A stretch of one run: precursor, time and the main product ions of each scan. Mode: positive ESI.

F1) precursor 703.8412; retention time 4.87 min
424.2256  219,
426.2243  149,
432.1963  190,
438.1673  168,
475.2245  999,
475.7253  511,
476.2205  569,
476.7253  468,
477.2249  247,
703.8432  105

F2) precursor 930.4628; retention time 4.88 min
478.2352  999,
479.2363  202,
480.2313  144

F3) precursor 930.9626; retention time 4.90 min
478.2359  999,
479.2375  229,
480.2325  198,
481.2342  22

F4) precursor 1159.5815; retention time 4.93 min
475.2245  999,
475.7270  459,
476.2239  991,
476.7248  717,
477.2223  286,
702.8438  307,
703.3516  320,
703.8463  367,
704.3455  299,
704.8519  274

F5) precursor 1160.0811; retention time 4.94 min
475.2232  999,
475.7252  674,
476.2256  684,
476.7255  563,
477.2249  260,
702.8470  298,
703.3483  224,
703.8470  459,
704.3476  259,
704.8486  276

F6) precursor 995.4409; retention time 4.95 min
432.1968  321,
438.1688  380,
478.2321  627,
480.2320  193,
494.1983  395,
495.2043  312,
538.2460  249,
540.2016  999,
541.2114  333,
542.2039  349

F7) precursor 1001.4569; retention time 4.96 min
478.2316  999,
479.2296  240,
480.2343  457,
481.2292  147,
496.1921  91,
497.2009  137,
540.2026  94,
541.2055  138,
542.2026  244,
543.2052  166

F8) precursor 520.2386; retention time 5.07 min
189.0667  29,
226.9485  31,
282.9028  33,
291.1671  30,
357.1205  31,
380.8977  31,
439.3019  30,
485.5395  35,
518.2314  143,
520.2424  999

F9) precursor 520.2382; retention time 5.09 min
168.9827  27,
219.0551  26,
268.0623  30,
364.1544  27,
379.9778  27,
448.2238  41,
484.2819  30,
518.2246  194,
518.3245  31,
520.2421  999

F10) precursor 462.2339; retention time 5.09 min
170.9859  95,
179.1461  93,
305.0421  89,
331.2239  93,
345.1163  89,
370.1646  86,
419.1201  84,
427.2180  116,
460.2224  189,
462.2392  999

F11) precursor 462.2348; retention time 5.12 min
244.9522  14,
386.1348  13,
406.1712  16,
407.3392  15,
414.7394  16,
427.2275  40,
428.2299  15,
459.3275  16,
460.2202  68,
462.2376  999

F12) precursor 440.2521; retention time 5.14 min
184.0487  107,
202.0619  116,
392.2168  91,
406.2134  133,
408.2294  999,
409.2299  306,
410.2268  421,
411.2300  125,
438.2395  105,
440.2523  186

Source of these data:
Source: Cyanobacteria
MS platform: maXis
Preparation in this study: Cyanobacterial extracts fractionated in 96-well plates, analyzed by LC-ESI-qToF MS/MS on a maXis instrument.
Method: LC-ESI-qToF MS/MS, maXis
Study: Cyanobacteria
